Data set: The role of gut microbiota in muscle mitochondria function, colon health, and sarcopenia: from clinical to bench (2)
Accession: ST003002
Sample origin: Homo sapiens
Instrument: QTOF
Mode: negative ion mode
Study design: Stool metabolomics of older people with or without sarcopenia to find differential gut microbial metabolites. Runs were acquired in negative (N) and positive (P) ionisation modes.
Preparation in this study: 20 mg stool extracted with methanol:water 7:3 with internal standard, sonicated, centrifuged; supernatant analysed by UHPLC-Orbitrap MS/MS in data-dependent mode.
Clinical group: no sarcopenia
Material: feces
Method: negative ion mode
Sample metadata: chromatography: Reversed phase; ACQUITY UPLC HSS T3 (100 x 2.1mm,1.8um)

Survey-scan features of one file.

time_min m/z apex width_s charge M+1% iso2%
5.92 403.248 1.6e3 3 1 29 -
5.93 255.822 5.0e3 126 - - -
5.96 259.816 1.7e3 67 - - -
5.98 187.134 6.2e3 27 - - -
5.99 301.202 8.6e3 3 1 11 -
6.02 185.118 2.0e3 39 - - -
6.05 211.133 1.4e3 3 - - -
6.05 251.126 1.4e3 2 - - -
6.06 229.145 3.4e4 3 1 9 -
6.08 459.239 1.1e5 3 1 17 2
6.08 522.234 3.1e4 2 1 18 3
6.08 495.214 8.1e3 3 1 27 30
6.08 620.078 2.6e3 3 1 28 88
6.08 919.481 2.4e3 2 1 48 -
6.08 557.205 1.9e3 3 1 27 -
6.08 573.229 1.5e3 3 1 32 -
6.12 971.483 1.3e4 3 1 40 10
6.12 517.243 3.1e3 3 1 26 -
6.14 287.223 1.4e3 3 - - -
6.17 407.280 5.1e4 3 1 19 2
6.17 443.256 1.5e4 3 1 19 25
6.17 470.275 5.3e3 3 - - -
6.17 815.565 4.3e3 2 1 47 -
6.17 161.036 3.2e3 4 - - -
6.17 568.120 2.2e3 3 1 21 94
6.21 320.153 4.2e4 3 1 10 3
6.21 515.228 2.2e4 3 1 22 4
6.21 578.223 1.0e4 2 1 23 5
6.21 551.203 1.8e3 3 1 30 38
6.25 453.191 3.7e3 3 1 31 -
6.25 516.186 3.3e3 3 1 26 -
6.25 513.212 2.2e3 3 1 23 -
6.25 489.167 2.2e3 3 1 24 37
6.26 299.186 2.0e3 3 - - -
6.31 468.259 2.0e3 3 1 24 -
6.35 405.264 5.0e4 5 1 17 -
6.35 441.240 1.5e4 5 1 18 25
6.36 811.535 2.4e4 2 1 41 9
6.36 465.285 2.4e4 3 1 21 4
6.36 566.104 1.9e3 4 1 32 91
6.40 487.236 2.7e3 4 1 28 -
6.40 347.185 2.3e3 3 1 23 -
6.41 344.153 1.7e3 3 - - -
6.42 367.158 8.8e3 3 1 17 5
6.42 403.248 3.1e3 4 1 23 -
6.42 463.269 1.9e3 3 1 35 -
6.43 471.242 3.0e5 4 1 20 4
6.43 493.223 3.4e3 5 1 25 -
6.43 556.218 2.1e3 5 1 24 -
6.46 334.169 1.0e4 6 1 14 -
6.52 143.108 2.0e3 33 - - -
6.53 290.142 3.3e3 4 1 14 -
6.56 314.142 4.3e3 4 1 16 -
6.61 467.300 3.0e3 3 1 31 -
6.61 407.279 2.4e3 3 1 22 -
6.61 795.451 1.8e3 3 1 39 -
6.61 443.255 1.6e3 3 1 31 37
6.61 358.168 1.4e3 6 - - -
6.65 855.472 2.5e3 3 1 40 -
6.65 831.428 2.2e3 3 1 39 47
6.65 858.446 1.6e3 3 1 59 -
6.68 223.028 3.3e3 3 - - -
6.68 255.159 1.5e3 3 - - -
6.69 239.059 3.8e3 3 1 21 13
6.69 497.347 2.4e3 3 1 29 -
6.71 225.926 2.0e3 29 - - -
6.72 201.149 7.3e3 25 1 11 -
6.72 199.133 1.9e3 31 1 16 -
6.75 375.184 1.4e3 6 - - -
6.76 227.129 2.8e3 3 - - -
6.78 477.203 5.4e3 3 1 21 29
6.78 504.222 2.5e3 3 1 27 -
6.79 501.248 1.0e4 3 1 25 5
6.79 209.949 7.9e3 22 1 15 16
6.80 217.003 3.7e3 66 - - -
6.82 316.158 3.1e3 5 1 17 -
6.85 227.129 1.4e4 3 1 9 -
6.86 551.303 1.4e3 6 1 26 -
6.88 405.263 3.8e3 4 1 26 -
6.88 441.240 2.4e3 4 1 26 -
6.89 407.280 1.5e5 5 1 18 2
6.89 61.989 1.8e4 4 - - -
6.89 813.550 1.7e4 3 1 39 -
6.89 468.259 5.2e3 4 1 29 -
6.89 568.120 3.1e3 5 1 29 93
6.89 369.173 2.0e3 4 1 24 -
6.90 815.568 3.2e5 3 1 48 9
6.90 443.257 1.3e5 4 1 18 23
6.90 470.276 1.0e5 3 1 19 2
6.90 837.547 6.4e3 3 1 44 10
6.90 492.256 4.6e3 4 1 25 -
6.90 507.204 3.5e3 2 1 33 -
6.90 799.570 3.3e3 4 1 39 -
6.91 391.285 5.6e3 5 1 23 -
6.93 469.225 3.9e3 4 - - -
6.95 647.378 5.0e3 3 1 29 -
6.98 257.819 3.3e3 9 - - -
7.00 219.845 3.7e3 8 - - -
7.00 209.949 6.5e3 6 1 17 16
7.00 243.899 3.6e3 6 - - -
7.00 255.821 3.1e3 8 - - -
7.01 221.843 2.3e3 8 - - -
7.04 257.176 5.1e3 3 1 15 -
7.07 61.989 5.7e3 5 - - -
7.07 552.125 2.7e3 4 1 28 101
7.08 783.577 8.7e4 3 1 42 7
7.08 391.285 7.8e4 4 1 17 2
7.08 427.261 4.4e4 3 1 17 21
7.08 451.306 4.1e4 4 1 20 3
7.08 476.261 3.4e3 4 1 24 -
7.08 454.279 2.3e3 4 1 29 -
7.08 449.243 2.0e3 4 1 25 -
7.08 346.168 1.5e3 4 - - -
7.16 627.293 2.3e3 4 1 31 34
7.17 591.317 1.1e4 3 1 29 6
7.17 589.301 3.5e3 4 1 35 -
7.17 654.311 3.0e3 3 1 41 -
7.17 293.175 1.7e3 4 - - -
7.20 267.123 1.5e3 3 - - -
7.21 213.150 2.8e3 16 1 13 -
7.23 219.977 2.8e3 85 - - -
7.24 399.220 1.4e3 5 - - -
7.25 389.269 1.4e4 3 1 19 -
7.27 157.123 2.0e3 29 - - -
7.28 225.926 1.8e3 59 - - -
7.29 215.165 7.9e3 19 1 13 -
7.31 360.184 1.7e3 7 1 23 -
7.33 487.341 3.0e3 3 1 40 -
7.39 389.269 7.8e3 3 1 20 -
7.39 425.245 1.6e3 3 1 26 34
7.44 209.949 8.4e3 16 1 15 13
7.48 391.284 9.1e3 3 1 20 5
7.48 451.305 3.5e3 3 1 30 -
7.49 781.557 2.7e3 2 1 39 27
7.50 449.290 1.1e4 3 1 23 -
7.51 389.269 3.0e4 3 1 18 -
7.51 425.245 5.8e3 3 1 21 -
7.51 779.544 4.6e3 2 1 45 -
7.51 474.245 1.7e3 4 1 18 -
7.52 493.223 1.6e3 5 1 23 -
7.53 471.242 7.7e4 5 1 17 3
7.58 61.989 6.4e3 4 - - -
7.58 437.239 5.6e3 3 1 18 -
7.58 374.244 2.7e3 3 1 21 -
7.58 410.220 1.8e3 3 1 26 35
7.58 434.265 1.6e3 3 - - -
7.58 436.335 1.5e3 3 1 46 -
7.59 239.128 1.4e3 3 - - -
7.61 696.394 5.7e3 3 1 34 9
7.61 693.420 5.4e3 3 1 37 7
7.61 669.375 4.0e3 3 1 36 32
7.64 424.246 8.3e3 3 1 21 5
7.65 389.269 4.6e3 3 1 26 -
7.68 471.241 2.6e4 4 1 20 -
7.69 157.123 4.0e3 4 1 11 -
7.73 473.217 4.6e3 3 1 22 -
7.73 449.172 1.6e3 3 1 24 33
7.74 313.238 1.4e3 3 - - -
7.74 437.341 1.5e3 3 1 26 -
7.75 436.336 2.5e3 3 - - -
7.79 387.253 1.7e3 3 1 25 -
7.86 171.139 2.7e3 25 - - -
7.86 222.952 1.4e3 60 - - -
7.87 209.949 9.7e3 32 - - -
7.88 211.946 1.4e3 27 - - -
7.89 146.966 1.5e3 83 - - -
7.90 638.388 1.5e3 3 1 35 -
7.93 229.181 4.8e3 34 - - -
7.93 227.165 1.4e3 37 - - -
7.99 438.262 3.1e4 4 1 17 2
8.01 243.899 7.9e3 31 - - -
8.04 245.895 2.7e3 30 - - -
8.05 197.906 1.9e3 31 - - -
8.11 805.557 1.4e3 3 1 47 -
8.12 783.576 4.2e4 3 1 40 7
8.12 391.285 3.9e4 4 1 16 3
8.12 451.305 2.0e4 4 1 22 -
8.12 427.261 2.0e4 3 1 18 23
8.12 61.989 3.7e3 6 - - -
8.12 476.262 2.1e3 4 1 27 -
8.15 438.262 4.1e4 3 1 16 2
8.15 538.186 1.6e3 3 1 40 -
8.16 523.238 1.3e3 4 - - -
8.21 245.895 2.6e3 7 - - -
8.21 453.230 1.7e3 7 1 27 -
8.23 209.949 8.5e3 6 1 13 14
8.23 243.899 7.1e3 7 - - -
8.23 197.906 1.9e3 7 1 24 -
8.24 357.170 3.2e3 4 1 21 -
8.29 391.285 1.8e4 3 1 19 4
8.29 427.261 4.7e3 3 1 22 26
8.32 389.268 2.7e3 3 1 30 -
8.32 449.289 1.6e3 3 1 31 -
8.35 436.337 1.6e5 3 1 40 6
8.35 499.332 8.2e4 3 1 36 7
8.35 873.679 2.3e4 3 1 86 31
8.35 536.261 2.1e4 3 1 47 13
8.35 550.328 3.4e3 3 1 44 11
8.36 472.312 3.3e3 4 1 45 32
8.36 521.313 2.7e3 4 1 50 13
8.39 485.326 3.0e3 4 1 38 -
8.44 209.949 6.3e3 15 - - -
8.46 185.154 2.4e3 17 - - -
8.49 197.906 1.7e3 37 - - -
8.50 243.196 3.0e3 32 - - -
8.54 243.899 7.1e3 50 - - -
8.54 245.895 2.6e3 49 - - -
8.67 118.920 3.2e3 116 - - -
8.68 452.278 6.2e4 3 1 15 2
8.68 905.560 3.2e3 3 1 34 -
8.68 255.232 1.5e3 4 - - -
8.68 537.254 1.5e3 5 1 26 -
8.69 552.201 3.1e3 4 1 37 10
8.77 554.344 4.8e3 4 1 25 6
8.77 557.319 3.5e3 4 1 29 -
8.77 612.259 1.5e3 4 1 35 -
8.78 271.227 7.9e3 3 1 14 -
8.78 530.300 1.9e3 4 1 28 -
8.82 239.067 1.5e3 5 - - -
8.87 209.949 4.2e3 25 - - -
8.93 455.246 5.9e3 6 1 25 5
9.02 436.282 2.5e3 4 1 19 -
9.06 146.966 1.6e3 99 - - -
9.06 257.211 1.4e3 42 - - -
9.06 199.170 1.8e3 40 1 14 -
9.07 269.212 2.4e3 3 1 23 -
9.16 114.934 2.1e3 170 - - -
9.21 117.929 5.0e3 173 - - -
9.22 116.929 5.4e4 169 - - -
9.47 99.926 9.8e3 195 - - -
9.60 205.159 2.1e3 3 - - -
9.63 249.186 3.1e3 3 1 17 -
9.71 535.308 2.8e3 7 1 31 11
9.85 335.235 4.4e3 3 1 22 28
9.85 299.258 5.2e4 3 1 13 1
9.85 384.235 1.5e3 4 - - -
9.98 213.186 2.1e3 3 - - -
10.05 471.346 4.0e3 4 1 39 -
10.09 297.243 9.2e3 3 1 18 -
10.59 283.263 2.3e3 8 1 20 -
10.76 327.231 1.7e3 4 1 21 -
10.98 234.819 1.6e3 72 - - -
11.03 161.914 5.0e3 45 - - -
11.04 134.894 6.0e4 5 1 7 26
11.04 115.921 7.3e3 42 - - -
11.05 132.900 1.9e3 5 - - -
11.15 982.987 1.8e3 560 - - -
11.47 378.917 2.4e3 135 - - -
11.52 1034.990 7.6e4 316 - - -
11.55 132.900 1.4e3 11 - - -
11.69 498.914 2.7e3 204 - - -
11.80 1035.990 6.9e3 309 - - -
11.84 281.247 2.3e3 6 - - -
11.86 393.892 1.4e3 179 - - -
11.87 154.973 6.5e3 201 - - -
11.94 384.934 2.3e3 146 - - -
11.97 112.986 1.2e5 173 - - -
11.98 68.996 9.1e3 176 - - -
12.01 1033.988 4.0e5 431 - - -
12.01 362.939 4.9e3 189 - - -
12.01 113.989 1.7e3 144 - - -
12.03 248.960 8.4e3 168 1 5 -
12.07 116.929 1.2e5 2 - - -
12.07 158.939 2.5e4 3 1 9 3
12.07 99.926 1.6e4 3 1 11 -
12.07 117.929 8.7e3 3 - - -
12.07 114.934 3.5e3 2 - - -
12.07 146.966 3.1e3 2 - - -
12.07 118.927 2.2e3 2 - - -
12.07 114.949 2.0e3 3 - - -
12.08 143.991 3.2e3 2 - - -
12.08 61.989 2.4e3 2 - - -
12.10 141.017 1.3e5 2 1 3 1
12.10 59.015 1.9e4 2 - - -
12.10 305.022 1.6e4 2 - - -
12.10 387.025 1.5e4 2 - - -
12.10 223.020 8.4e3 2 - - -
12.10 469.027 6.7e3 2 - - -
12.10 194.988 2.3e3 3 - - -
12.11 417.321 3.5e4 4 1 17 2
12.12 118.919 4.3e4 2 - - -
12.12 102.923 2.3e3 2 - - -
12.12 381.007 1.4e3 2 - - -
12.13 299.005 4.0e3 8 - - -
12.13 393.276 3.7e3 2 - - -
12.13 283.028 2.7e3 2 1 18 -
12.14 201.025 2.6e4 3 1 15 11
12.14 343.036 1.1e4 2 1 30 25
12.14 441.017 1.5e3 2 - - -
12.14 157.035 1.4e3 3 - - -
12.15 359.014 1.7e4 3 1 19 13
12.15 501.024 1.8e3 2 1 39 -
12.16 378.983 4.8e3 4 1 15 13
12.16 517.002 4.3e3 3 1 25 22
12.16 456.994 3.0e3 6 - - -
12.16 674.990 1.5e3 2 1 37 -
12.16 217.003 1.7e5 6 1 3 1
12.16 374.992 6.4e4 3 1 7 11
12.16 532.980 1.6e4 3 1 12 11
12.16 173.013 8.5e3 6 1 5 -
12.16 690.968 4.7e3 2 1 15 16
12.16 614.982 2.4e3 4 - - -
12.16 220.995 1.8e3 7 - - -
12.16 536.972 1.4e3 3 - - -
12.16 772.970 1.3e3 3 - - -
12.17 550.952 3.1e3 3 1 17 48
12.18 234.975 1.6e4 6 1 7 35
12.18 392.964 6.6e3 4 1 14 39
12.18 410.936 3.6e3 4 1 13 71
12.21 210.931 1.3e3 9 - - -
12.23 980.013 2.0e3 14 - - -
12.30 219.978 2.5e3 11 - - -
12.31 146.966 1.4e3 6 - - -
12.33 192.958 3.0e3 9 - - -
12.34 143.867 1.4e3 4 - - -
12.34 145.865 1.4e3 3 - - -
12.35 221.847 2.1e3 2 - - -
12.36 153.869 2.8e3 9 - - -
12.36 155.865 1.9e3 9 - - -
12.37 164.837 4.3e3 19 - - -
12.38 197.808 3.8e4 6 - - -
12.38 195.811 3.2e4 20 - - -
12.38 199.805 1.6e4 20 - - -
12.38 160.842 1.4e4 21 1 3 96
12.38 134.895 4.0e3 11 1 13 36
12.38 201.802 2.4e3 21 - - -
12.38 221.850 1.7e3 2 - - -
12.39 116.929 1.3e5 11 - - -
12.39 99.926 1.8e4 12 1 11 4
12.39 117.929 9.9e3 13 - - -
12.39 118.927 2.9e3 9 - - -
12.40 114.934 3.5e3 12 - - -
12.41 209.949 4.7e3 6 1 14 14
12.41 222.952 1.5e3 14 - - -
12.42 243.899 2.8e3 5 - - -
12.42 225.926 2.0e3 15 - - -
12.43 219.978 2.4e3 14 - - -
12.45 217.003 2.7e3 13 - - -
12.45 255.822 2.4e3 10 - - -
12.46 257.819 2.3e3 10 - - -
12.58 221.849 2.5e3 15 - - -
12.59 141.868 1.9e3 13 - - -
12.60 219.851 3.1e3 17 - - -
12.65 197.903 1.7e3 26 - - -
12.72 254.949 2.0e3 22 - - -
12.73 232.874 2.9e3 18 - - -
12.74 292.895 2.6e3 17 - - -
12.75 96.961 8.6e5 17 - - -
12.75 98.957 2.5e4 16 - - -
12.75 194.928 7.4e3 22 - - -
12.75 254.856 2.0e3 28 - - -
12.75 81.954 1.6e3 17 - - -
12.75 79.958 3.7e4 16 - - -
12.75 216.909 4.1e3 19 - - -
12.78 151.887 1.4e3 27 - - -
12.79 97.960 4.0e3 16 - - -
12.79 330.842 2.0e3 16 - - -
12.82 247.839 3.9e3 27 - - -
12.91 167.882 1.7e3 37 - - -
